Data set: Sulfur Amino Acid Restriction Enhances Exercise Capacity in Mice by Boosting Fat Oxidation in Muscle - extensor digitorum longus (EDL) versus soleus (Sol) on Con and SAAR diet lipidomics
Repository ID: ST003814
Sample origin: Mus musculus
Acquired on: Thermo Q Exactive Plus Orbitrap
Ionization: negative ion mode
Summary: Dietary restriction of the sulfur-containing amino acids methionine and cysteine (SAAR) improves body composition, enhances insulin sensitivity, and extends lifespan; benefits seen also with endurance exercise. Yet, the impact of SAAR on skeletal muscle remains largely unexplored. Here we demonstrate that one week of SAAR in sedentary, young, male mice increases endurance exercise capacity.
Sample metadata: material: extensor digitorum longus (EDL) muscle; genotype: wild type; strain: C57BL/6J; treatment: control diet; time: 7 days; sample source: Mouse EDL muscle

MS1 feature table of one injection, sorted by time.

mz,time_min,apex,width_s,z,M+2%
777.697,15.10,1.4e5,28,-,-
595.074,15.10,9.8e4,8,-,-
505.405,15.10,8.5e4,39,-,-
843.659,15.12,7.7e5,17,1,18
808.279,15.12,5.2e5,11,1,44
858.625,15.12,4.6e5,11,1,-
835.299,15.12,4.5e5,11,1,-
673.505,15.12,3.6e5,19,-,-
976.624,15.12,2.2e5,10,1,-
509.457,15.12,1.9e5,36,-,-
815.595,15.12,1.5e5,14,-,-
758.489,15.12,1.3e5,8,-,-
257.240,15.12,9.9e4,26,-,-
762.544,15.14,8.4e5,7,1,15
882.622,15.14,4.3e5,11,1,-
493.266,15.14,3.3e5,10,1,-
563.758,15.14,1.1e5,8,-,-
649.650,15.14,9.0e4,10,-,-
626.338,15.17,6.4e5,10,1,-
878.626,15.17,4.5e5,14,1,-
562.915,15.17,2.2e5,8,1,-
645.346,15.17,1.7e5,8,1,-
852.612,15.17,1.6e5,19,1,-
854.627,15.17,1.3e5,24,-,-
800.560,15.17,1.1e5,8,-,-
717.573,15.17,1.0e5,32,-,-
365.268,15.17,9.5e4,7,-,-
920.638,15.19,4.3e5,11,1,-
493.250,15.19,3.2e5,11,-,-
700.622,15.19,2.5e5,15,-,-
772.583,15.19,2.3e5,8,-,-
780.513,15.19,1.7e5,8,-,-
904.581,15.19,1.6e5,8,-,-
627.132,15.19,1.5e5,11,-,-
631.604,15.19,1.4e5,22,-,-
845.837,15.19,1.3e5,7,-,-
677.334,15.19,1.3e5,8,-,-
467.410,15.19,1.1e5,24,-,-
561.453,15.21,8.1e5,10,1,-
849.597,15.21,5.5e5,10,1,-
819.657,15.21,3.8e5,14,1,-
832.607,15.21,3.3e5,14,-,-
696.613,15.21,1.4e5,8,-,-
617.457,15.21,1.3e5,7,-,-
629.130,15.21,1.1e5,8,-,-
683.195,15.24,3.0e5,13,1,83
842.568,15.24,3.0e5,8,-,-
850.558,15.24,2.0e5,13,-,-
677.646,15.24,1.9e5,11,-,-
725.917,15.24,1.9e5,8,-,-
784.503,15.24,1.8e5,13,1,-
890.552,15.24,1.4e5,8,-,-
291.160,15.24,1.2e5,10,-,-
754.619,15.24,1.0e5,10,-,-
811.523,15.24,9.8e4,11,-,-
709.646,15.24,9.5e4,13,-,-
745.609,15.26,7.0e5,14,-,-
789.540,15.26,3.0e5,13,-,-
951.676,15.26,2.5e5,11,1,-
449.362,15.26,1.1e5,11,-,-
796.631,15.26,1.1e5,11,-,-
519.348,15.26,8.6e4,15,-,-
790.597,15.28,4.9e5,10,1,-
817.614,15.28,4.3e5,8,1,-
886.558,15.28,4.0e5,14,1,-
636.558,15.28,3.5e5,15,1,-
856.654,15.28,2.3e5,15,1,-
831.556,15.28,2.0e5,26,-,-
761.702,15.28,1.7e5,24,-,-
727.157,15.28,1.5e5,7,-,-
773.637,15.28,1.2e5,11,-,-
845.632,15.28,1.1e5,7,-,-
813.708,15.28,1.1e5,10,-,-
815.604,15.28,1.0e5,8,-,-
777.627,15.28,9.7e4,11,-,-
700.481,15.28,9.4e4,8,-,-
997.868,15.28,9.3e4,21,-,-
437.436,15.31,4.5e5,51,1,-
808.604,15.31,2.9e5,8,1,34
815.563,15.31,2.3e5,15,-,-
955.844,15.31,1.7e5,13,1,-
857.593,15.31,1.6e5,40,-,-
518.408,15.31,1.6e5,21,-,-
639.532,15.31,1.4e5,10,-,-
761.934,15.31,1.3e5,18,-,-
939.850,15.31,9.5e4,8,-,-
832.656,15.33,5.8e5,11,1,-
837.541,15.33,5.0e5,13,1,-
729.616,15.33,4.0e5,46,-,-
756.556,15.33,3.4e5,13,1,-
733.708,15.33,2.6e5,11,1,-
693.512,15.33,1.9e5,8,-,-
833.506,15.33,1.9e5,14,-,-
725.641,15.33,1.9e5,17,-,-
605.458,15.33,1.7e5,26,-,-
758.969,15.33,1.5e5,8,-,-
625.461,15.33,1.5e5,7,-,-
983.876,15.33,1.4e5,14,-,-
998.767,15.33,1.2e5,31,-,-
327.233,15.33,1.1e5,14,-,-
684.599,15.33,9.5e4,10,-,-
423.223,15.33,9.4e4,10,-,-
665.966,15.33,9.1e4,10,-,-
591.573,15.33,8.6e4,13,-,-
621.474,15.35,8.3e5,18,1,-
780.555,15.35,8.3e5,11,1,13
977.730,15.35,7.0e5,17,1,-
831.660,15.35,6.0e5,11,-,-
634.542,15.35,4.1e5,10,1,-
773.868,15.35,3.6e5,11,1,-
889.702,15.35,2.6e5,14,1,-
859.521,15.35,1.8e5,11,1,-
772.629,15.35,1.6e5,10,-,-
822.645,15.35,1.6e5,11,-,-
791.713,15.35,1.5e5,15,-,-
791.635,15.35,1.5e5,15,-,-
996.789,15.35,1.3e5,14,-,-
780.598,15.35,1.2e5,25,-,-
880.642,15.35,1.1e5,18,-,-
914.546,15.35,1.1e5,13,-,-
949.765,15.35,1.0e5,19,-,-
667.598,15.35,1.0e5,14,-,-
874.471,15.35,9.9e4,10,-,-
369.301,15.35,9.6e4,13,-,-
954.689,15.35,9.4e4,10,-,-
994.795,15.35,9.2e4,10,-,-
882.668,15.38,4.9e5,11,1,17
885.641,15.38,1.6e5,7,-,-
723.544,15.38,1.5e5,18,-,-
393.374,15.38,1.4e5,14,-,-
608.454,15.38,1.2e5,10,-,-
771.521,15.40,8.6e5,8,1,-
679.636,15.40,7.9e5,11,1,14
832.548,15.40,6.3e5,11,1,-
832.503,15.40,3.7e5,14,-,-
938.550,15.40,2.8e5,15,1,-
682.609,15.40,1.4e5,6,-,-
836.510,15.40,8.6e4,8,-,-
800.560,15.42,7.8e5,13,1,-
857.677,15.42,5.6e5,31,-,-
677.434,15.42,4.4e5,11,1,-
647.635,15.42,3.0e5,8,1,-
826.558,15.44,6.8e5,10,1,-
592.530,15.44,1.5e5,18,-,-
986.770,15.47,4.6e5,14,1,-
890.729,15.47,4.3e5,14,1,22
921.641,15.47,2.7e5,11,-,-
862.696,15.47,2.6e5,13,1,-
747.517,15.47,2.5e5,13,-,-
640.552,15.47,2.5e5,10,-,-
840.658,15.47,2.2e5,14,1,-
696.580,15.47,1.8e5,10,-,-
643.497,15.47,1.8e5,10,-,-
609.559,15.47,1.6e5,13,-,-
668.583,15.47,1.4e5,10,-,-
954.643,15.47,1.2e5,11,-,-
692.602,15.47,1.0e5,8,-,-
848.809,15.49,7.9e5,10,1,18
529.426,15.49,5.8e5,10,1,-
599.490,15.49,5.7e5,13,-,-
654.569,15.49,5.6e5,10,1,-
650.554,15.49,4.8e5,10,1,35
706.561,15.49,4.8e5,11,1,-
686.571,15.49,3.8e5,11,1,-
830.693,15.49,3.6e5,14,1,-
904.743,15.49,2.9e5,14,1,-
668.548,15.49,2.5e5,10,-,-
627.027,15.49,2.4e5,7,-,-
682.564,15.49,2.3e5,8,-,-
722.526,15.49,2.2e5,10,-,-
696.486,15.49,2.0e5,18,-,-
669.550,15.49,1.9e5,6,-,-
696.615,15.49,1.8e5,18,-,-
763.717,15.49,1.6e5,11,1,-
688.554,15.49,1.6e5,10,-,-
846.793,15.49,1.5e5,7,-,-
694.602,15.49,1.2e5,8,-,-
710.594,15.49,1.2e5,8,-,-
763.511,15.49,1.2e5,8,-,-
293.212,15.49,1.0e5,21,-,-
653.527,15.51,6.4e5,17,1,57
876.713,15.51,4.8e5,14,1,22
816.657,15.51,2.9e5,13,1,-
775.593,15.51,2.8e5,7,-,-
600.042,15.51,1.9e5,7,-,-
858.721,15.51,1.9e5,10,1,-
580.396,15.51,1.5e5,42,-,-
652.530,15.51,1.3e5,14,-,-
658.518,15.51,1.0e5,8,-,-
932.318,15.54,7.4e5,10,1,-
876.574,15.54,3.2e5,13,1,-
940.566,15.54,2.2e5,11,1,-
805.617,15.54,1.7e5,21,-,-
866.589,15.54,1.6e5,64,-,-
836.516,15.54,1.3e5,7,-,-
799.566,15.54,1.1e5,7,-,-
731.693,15.54,1.0e5,13,-,-
817.578,15.54,9.1e4,14,-,-
548.017,15.54,9.0e4,11,-,-
517.405,15.56,4.1e5,13,1,-
